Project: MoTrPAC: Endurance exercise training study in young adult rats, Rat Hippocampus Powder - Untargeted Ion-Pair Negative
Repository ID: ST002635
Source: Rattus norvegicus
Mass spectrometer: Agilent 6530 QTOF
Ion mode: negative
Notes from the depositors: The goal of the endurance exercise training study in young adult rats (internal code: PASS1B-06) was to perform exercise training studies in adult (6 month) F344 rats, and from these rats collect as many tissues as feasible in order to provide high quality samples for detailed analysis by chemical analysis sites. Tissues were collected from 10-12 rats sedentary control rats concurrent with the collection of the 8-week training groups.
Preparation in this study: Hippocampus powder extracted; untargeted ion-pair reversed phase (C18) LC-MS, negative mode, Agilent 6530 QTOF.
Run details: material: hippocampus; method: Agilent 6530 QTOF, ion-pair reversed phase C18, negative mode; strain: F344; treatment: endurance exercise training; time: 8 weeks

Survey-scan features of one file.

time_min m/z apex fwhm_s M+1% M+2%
6.25 899.040 2.5e3 13 22 -
6.25 1083.074 2.0e3 8 - -
6.25 153.869 1.3e3 12 - -
6.25 915.006 1.3e3 11 - -
6.25 485.096 1.2e3 9 37 -
6.25 992.874 1.0e3 8 - -
6.27 541.034 3.7e3 14 - -
6.27 823.043 1.2e3 11 41 -
6.27 817.031 1.2e3 10 - -
6.28 1061.093 4.1e3 11 27 17
6.28 654.977 1.3e3 15 - -
6.28 1175.034 1.1e3 8 - -
6.33 1040.980 1.3e3 13 28 -
6.33 358.947 1.2e3 10 - -
6.33 803.072 1.0e3 8 - -
6.35 660.993 1.8e3 6 - -
6.37 521.061 1.5e3 8 - -
6.37 872.912 1.3e3 14 - -
6.37 1147.905 1.3e3 6 - -
6.38 774.935 1.1e3 12 - -
6.40 243.968 1.9e3 11 - -
6.48 489.041 2.2e3 6 21 -
6.50 459.032 1.4e3 6 - -
6.52 549.062 1.4e3 11 - -
6.52 531.062 1.4e3 14 - -
6.53 579.072 1.0e3 13 31 -
6.53 307.034 1.0e3 13 - -
6.55 419.049 2.3e3 11 33 -
6.55 406.317 1.6e3 10 - -
6.55 425.066 1.2e3 8 - -
6.57 201.038 1.7e3 8 - -
6.58 89.025 4.8e3 12 - -
6.58 501.052 1.5e3 7 - -
6.58 669.014 1.1e3 7 - -
6.58 389.038 1.0e3 8 - -
6.60 448.977 1.2e3 6 - -
6.60 289.033 1.2e3 14 - -
6.60 229.012 1.1e3 10 - -
6.62 116.929 1.7e3 8 - -
6.62 203.083 1.7e3 5 - -
6.65 135.030 1.1e3 7 - -
6.67 319.044 1.2e3 9 - -
6.68 259.023 3.9e3 9 - -
6.68 477.017 1.8e3 12 - -
6.68 491.055 1.8e3 8 - -
6.68 647.014 1.6e3 8 - -
6.68 550.992 1.3e3 8 - -
6.68 713.049 1.2e3 7 - -
6.68 253.049 1.2e3 7 - -
6.68 421.070 1.1e3 4 - -
6.70 453.020 2.0e3 9 - -
6.70 1013.022 1.9e3 8 - -
6.70 672.942 1.8e3 8 - -
6.70 754.954 1.8e3 8 - -
6.70 685.051 1.4e3 7 - -
6.70 938.980 1.2e3 7 - -
6.70 834.998 1.1e3 7 - -
6.70 641.000 1.0e3 6 - -
6.70 455.082 1.0e3 5 - -
6.72 991.041 4.9e3 6 23 -
6.72 797.044 4.7e3 7 - -
6.72 78.960 4.2e3 10 - -
6.72 552.983 4.0e3 9 - -
6.72 819.028 3.4e3 9 - -
6.72 844.955 2.7e3 7 21 -
6.72 1185.036 2.4e3 6 32 24
6.72 440.993 2.4e3 7 - -
6.72 1179.021 2.1e3 6 - -
6.72 1007.009 1.7e3 7 - -
6.72 1110.994 1.7e3 8 - -
6.72 985.022 1.7e3 7 - -
6.72 570.954 1.7e3 8 - -
6.72 1104.987 1.6e3 7 - -
6.72 936.963 1.5e3 6 - -
6.72 471.001 1.4e3 7 - -
6.72 744.981 1.3e3 5 - -
6.72 1120.961 1.3e3 5 - -
6.72 595.020 1.1e3 4 - -
6.72 1132.966 1.1e3 6 - -
6.72 1196.996 1.1e3 6 - -
6.73 1016.968 4.8e3 7 22 -
6.73 724.996 4.4e3 7 24 19
6.73 472.063 4.2e3 8 23 -
6.73 1112.987 4.1e3 7 - -
6.73 1075.039 4.0e3 5 - -
6.73 746.977 3.5e3 7 29 -
6.73 1194.997 3.2e3 7 - -
6.73 822.972 2.7e3 7 - -
6.73 1069.022 2.7e3 6 - -
6.73 1038.953 2.1e3 7 42 -
6.73 1119.001 2.0e3 7 41 -
6.73 650.960 2.0e3 9 - -
6.73 666.058 2.0e3 7 - -
6.73 994.987 1.9e3 6 - -
6.73 1188.980 1.7e3 8 - -
6.73 917.001 1.6e3 9 - -
6.73 1130.958 1.6e3 5 - -
6.73 764.949 1.5e3 5 - -
6.73 767.033 1.3e3 6 - -
6.75 925.007 4.7e3 8 - -
6.75 656.975 4.2e3 10 - -
6.75 918.992 4.1e3 8 27 -
6.75 752.994 3.2e3 9 21 -
6.75 940.975 2.6e3 9 40 -
6.75 1038.946 2.4e3 10 37 -
6.75 1001.001 1.8e3 7 - -
6.75 1134.969 1.6e3 7 - -
6.75 942.936 1.5e3 8 - -
6.75 958.950 1.3e3 10 - -
6.75 1108.981 1.3e3 5 - -
6.75 1114.947 1.3e3 7 - -
6.75 1142.942 1.2e3 8 - -
6.75 838.076 1.1e3 4 - -
6.75 341.006 1.1e3 7 - -
6.75 398.941 1.1e3 7 - -
6.75 268.982 1.0e3 11 - -
6.77 1136.932 1.9e3 7 - -
6.77 768.960 1.7e3 8 - -
6.77 866.936 1.6e3 9 - -
6.77 350.977 1.4e3 9 - -
6.78 850.971 3.4e3 9 21 -
6.78 654.115 3.0e3 7 - -
6.78 484.960 2.3e3 9 - -
6.78 1044.968 2.2e3 8 - -
6.78 946.990 1.8e3 8 - -
6.78 678.957 1.7e3 9 - -
6.78 580.983 1.4e3 7 - -
6.78 445.050 1.3e3 4 - -
6.78 1113.993 1.1e3 7 - -
6.80 386.985 2.5e3 9 - -
6.80 485.014 1.5e3 6 - -
6.80 1037.931 1.4e3 16 - -
6.80 411.079 1.4e3 4 - -
6.80 676.097 1.3e3 7 - -
6.82 792.044 3.9e3 5 - -
6.82 1039.096 3.2e3 3 - -
6.82 760.101 2.9e3 4 - -
6.82 1032.075 2.4e3 3 - -
6.82 882.044 1.9e3 4 - -
6.82 410.059 1.7e3 6 - -
6.82 958.036 1.6e3 5 - -
6.82 965.059 1.5e3 5 - -
6.83 1017.119 4.5e3 4 48 -
6.83 516.039 4.2e3 7 - -
6.83 770.061 4.0e3 4 28 -
6.83 688.054 3.5e3 4 - -
6.83 1023.135 3.3e3 5 - -
6.83 1121.108 2.7e3 4 - -
6.83 1196.149 2.7e3 4 - -
6.83 1175.176 2.3e3 10 72 -
6.83 580.121 2.2e3 6 - -
6.83 534.010 2.0e3 7 - -
6.83 620.030 1.8e3 4 - -
6.83 1100.136 1.8e3 4 - -
6.83 448.072 1.6e3 4 - -
6.83 588.088 1.5e3 12 - -
6.83 863.074 1.4e3 8 - -
6.85 905.133 4.9e3 7 35 -
6.85 1170.165 3.7e3 8 - -
6.85 1158.205 3.6e3 5 - -
6.85 841.095 3.6e3 6 - -
6.85 1114.241 3.4e3 8 83 -
6.85 986.190 3.0e3 9 36 -
6.85 843.092 2.8e3 6 - -
6.85 1172.162 2.3e3 8 - -
6.85 921.098 2.1e3 7 - -
6.85 1192.141 2.0e3 5 - -
6.85 943.083 1.9e3 5 - -
6.85 1131.209 1.9e3 7 - -
6.85 1168.156 1.4e3 10 - -
6.85 1150.179 1.1e3 9 - -
6.85 750.090 1.1e3 10 - -
6.87 1159.792 4.7e3 6 99 -
6.87 406.002 4.6e3 11 - -
6.87 1037.197 3.4e3 10 47 -
6.87 1181.769 2.5e3 5 87 -
6.87 1084.776 2.3e3 6 109 -
6.87 1093.257 2.3e3 8 57 -
6.87 1103.750 1.9e3 5 81 -
6.87 1056.167 1.7e3 10 - -
6.87 1189.757 1.7e3 5 99 -
6.87 1182.269 1.7e3 5 126 -
6.87 1152.745 1.6e3 8 78 -
6.87 228.100 1.4e3 8 - -
6.87 1066.728 1.3e3 4 - -
6.87 1122.226 1.2e3 4 - -
6.87 1018.228 1.1e3 5 - -
6.87 160.008 1.0e3 10 - -
6.87 1095.766 1.0e3 4 - -
6.88 1171.283 4.1e3 5 109 -
6.88 1040.201 3.4e3 9 49 -
6.88 1073.787 2.9e3 6 115 -
6.88 1133.761 2.6e3 4 82 -
6.88 1122.770 2.6e3 5 77 -
6.88 143.047 2.6e3 8 - -
6.88 128.036 2.3e3 9 - -
6.88 288.067 2.2e3 12 - -
6.88 739.042 2.0e3 7 - -
6.88 254.079 2.0e3 9 - -
6.88 667.087 2.0e3 5 - -
6.88 1096.128 1.7e3 12 62 63
6.88 666.075 1.7e3 11 - -
6.88 1092.259 1.6e3 5 - -
6.88 741.040 1.5e3 10 - -
6.88 738.042 1.4e3 6 - -
6.88 691.063 1.3e3 12 - -
6.88 785.173 1.3e3 5 - -
6.88 1114.730 1.1e3 5 - -
6.88 1020.125 1.0e3 9 - -
6.90 498.103 4.6e3 7 - -
6.90 309.077 4.5e3 9 - -
6.90 749.087 4.0e3 12 - -
6.90 325.991 2.6e3 9 - -
6.90 1178.766 1.6e3 7 79 -
6.90 920.245 1.6e3 8 - -
6.90 495.083 1.2e3 6 - -
6.90 731.117 1.1e3 11 - -
6.92 941.129 4.0e3 9 40 25
6.92 191.020 4.0e3 7 - -
6.92 1140.770 2.1e3 6 74 -
6.92 1188.195 2.1e3 7 55 -
6.92 621.148 2.0e3 5 - -
6.92 1141.259 1.3e3 7 120 -
6.92 129.020 1.3e3 8 - -
6.92 1054.217 1.2e3 5 104 -
6.92 338.066 1.2e3 13 - -
6.93 747.134 4.6e3 7 37 -
6.93 612.064 4.4e3 10 24 -
6.93 1092.170 3.0e3 8 40 -
6.93 1070.180 2.3e3 10 55 -
6.93 659.123 1.8e3 12 - -
6.95 755.103 4.0e3 12 25 28
6.95 867.094 3.7e3 9 38 29
6.95 730.113 3.3e3 13 - -
6.95 476.077 3.3e3 12 27 -
6.95 300.049 2.4e3 16 - -
6.95 936.198 2.3e3 8 42 -
6.95 746.041 2.3e3 8 - -
6.95 634.047 2.1e3 10 - -
6.95 407.004 2.0e3 10 - -
6.95 957.095 1.9e3 9 - -
6.95 1114.148 1.7e3 7 - -
6.95 585.980 1.4e3 5 - -
6.95 1075.118 1.3e3 6 - -
6.95 740.028 1.3e3 9 - -
6.95 1059.175 1.3e3 12 - -
6.95 1133.208 1.2e3 9 - -
6.95 607.965 1.2e3 8 - -
6.95 475.983 1.1e3 5 - -
6.97 897.075 4.1e3 8 38 27
6.97 1031.989 3.6e3 12 - -
6.97 1098.180 3.3e3 7 43 36
6.97 456.018 3.3e3 9 - -
6.97 785.084 3.1e3 10 - -
6.97 288.119 2.5e3 9 - -
6.97 1015.087 2.5e3 8 - -
6.97 875.090 2.3e3 6 - -
6.97 1009.056 1.8e3 6 - -
6.97 361.996 1.7e3 9 - -
6.97 861.072 1.5e3 14 - -
6.97 803.054 1.5e3 7 - -
6.97 316.098 1.4e3 6 - -
6.97 1134.118 1.4e3 8 - -
6.97 611.144 1.1e3 47 - -
6.97 324.087 1.0e3 10 - -
6.98 552.043 4.2e3 8 - -
6.98 903.092 4.1e3 7 32 -
6.98 110.986 3.5e3 14 - -
6.98 617.185 3.3e3 4 - -
6.98 448.113 2.6e3 6 - -
6.98 629.115 2.4e3 8 - -
6.98 679.999 2.3e3 9 - -
6.98 1001.069 2.2e3 7 - -
6.98 210.911 2.2e3 17 - -
6.98 753.181 2.2e3 12 - -
6.98 701.985 2.1e3 8 - -
6.98 378.934 2.0e3 10 - -
6.98 178.885 2.0e3 11 - -
6.98 1031.049 1.9e3 6 - -
6.98 791.098 1.8e3 8 - -
6.98 628.031 1.6e3 10 - -
6.98 979.083 1.5e3 9 - -
6.98 919.060 1.5e3 7 - -
6.98 553.994 1.5e3 9 - -
6.98 995.053 1.4e3 8 - -
6.98 889.074 1.3e3 6 - -
6.98 807.064 1.3e3 8 - -
6.98 719.955 1.2e3 9 - -
6.98 1132.117 1.2e3 10 95 -
6.98 665.987 1.2e3 6 - -
6.98 874.002 1.1e3 6 - -
6.98 1091.071 1.1e3 6 - -
7.00 446.098 4.4e3 9 27 -
7.00 589.992 2.8e3 9 - -
7.00 672.003 2.8e3 8 - -
7.00 356.953 2.2e3 7 - -
7.00 244.960 2.2e3 10 - -
7.00 805.977 2.1e3 8 - -
7.00 813.975 2.1e3 7 - -
7.00 865.159 2.0e3 8 - -
7.00 708.002 2.0e3 8 - -
7.00 596.903 1.8e3 7 - -
7.00 1037.068 1.4e3 7 - -
7.00 222.979 1.4e3 12 - -
7.00 304.983 1.4e3 13 - -
7.00 1149.060 1.3e3 5 - -
7.00 835.957 1.3e3 7 - -
7.00 931.995 1.3e3 4 - -
7.00 1113.058 1.2e3 5 - -
7.00 880.018 1.2e3 9 - -
7.00 937.030 1.2e3 10 75 -
7.00 650.016 1.2e3 8 - -
7.00 799.961 1.2e3 11 - -
7.00 963.111 1.1e3 10 - -
7.00 864.078 1.1e3 6 - -
7.00 656.051 1.1e3 8 - -
7.00 1129.028 1.1e3 10 - -
7.00 1165.019 1.0e3 9 - -
7.02 558.077 4.7e3 7 24 -
7.02 538.025 2.7e3 11 - -
7.02 560.012 2.3e3 8 - -
7.02 819.994 2.1e3 8 - -
7.02 933.937 1.7e3 7 - -
7.02 484.912 1.7e3 10 - -
7.02 692.055 1.5e3 6 - -
7.02 693.982 1.3e3 8 - -
7.02 1032.994 1.3e3 9 - -
7.02 953.973 1.3e3 8 - -
7.02 1067.911 1.3e3 5 - -
7.02 1135.045 1.2e3 6 - -
7.02 947.948 1.2e3 6 - -
7.02 618.884 1.1e3 7 - -
7.02 1053.039 1.1e3 6 - -
7.02 723.968 1.1e3 6 - -
7.03 490.928 2.2e3 7 - -
7.03 596.010 1.8e3 10 - -
7.03 486.047 1.4e3 10 - -
7.03 350.108 1.2e3 7 - -
7.03 1052.950 1.1e3 9 - -
7.03 135.030 1.1e3 10 - -
7.03 841.978 1.0e3 7 - -
7.05 78.960 3.1e3 18 - -
7.05 550.112 2.6e3 6 - -
7.05 512.910 2.3e3 5 - -
7.05 955.971 1.7e3 15 - -
7.05 602.928 1.2e3 5 - -
7.07 362.986 2.0e3 6 - -
7.07 341.006 2.0e3 12 - -
7.07 459.031 1.6e3 12 - -
7.07 506.894 1.3e3 8 - -
7.08 1051.948 1.8e3 15 - -
7.08 474.978 1.5e3 10 - -
7.08 496.962 1.4e3 9 - -
7.08 364.914 1.3e3 8 - -
7.08 572.091 1.0e3 4 - -
7.10 243.027 2.0e3 6 - -
7.10 1037.929 1.4e3 14 - -
7.10 132.923 1.1e3 6 - -
7.12 608.954 1.3e3 9 - -
7.13 347.103 4.3e3 5 - -
7.13 672.259 1.8e3 5 - -
7.13 991.168 1.7e3 5 - -
7.13 1028.031 1.6e3 4 - -
7.13 372.957 1.1e3 8 - -
7.13 1050.013 1.0e3 6 - -
7.15 229.012 4.7e3 14 - -
7.15 914.102 2.9e3 6 30 -
7.15 894.050 2.5e3 8 - -
7.15 1086.139 2.0e3 9 - -
7.15 930.055 1.9e3 6 - -
7.15 818.061 1.6e3 10 - -
7.15 1032.192 1.4e3 4 - -
7.17 1010.213 3.7e3 6 37 -
7.17 468.130 3.1e3 7 36 -
7.17 96.970 2.8e3 17 - -
7.17 328.938 2.1e3 18 - -
7.17 652.046 2.0e3 9 - -
7.17 812.041 1.4e3 12 - -
7.17 752.093 1.1e3 6 - -
7.17 1131.616 1.1e3 5 - -
7.18 963.156 4.6e3 7 37 -
7.18 1012.632 2.8e3 8 81 -
7.18 908.068 1.8e3 7 - -
7.18 319.044 1.3e3 9 - -
7.18 673.093 1.2e3 9 - -
7.18 1023.620 1.2e3 8 - -
7.18 809.154 1.1e3 11 - -
7.18 832.098 1.0e3 5 - -
7.18 196.895 1.0e3 10 - -
7.20 698.079 3.9e3 10 35 -
7.20 612.070 3.5e3 9 - -
7.20 601.079 3.5e3 7 50 -
7.20 1016.138 2.6e3 9 - -
7.22 982.151 3.0e3 8 36 -
7.22 1064.627 1.9e3 8 89 -
7.22 820.091 1.7e3 10 55 -
7.22 408.012 1.4e3 8 - -
7.22 951.606 1.1e3 5 - -
7.22 962.597 1.1e3 7 - -
7.23 720.053 4.3e3 11 27 36
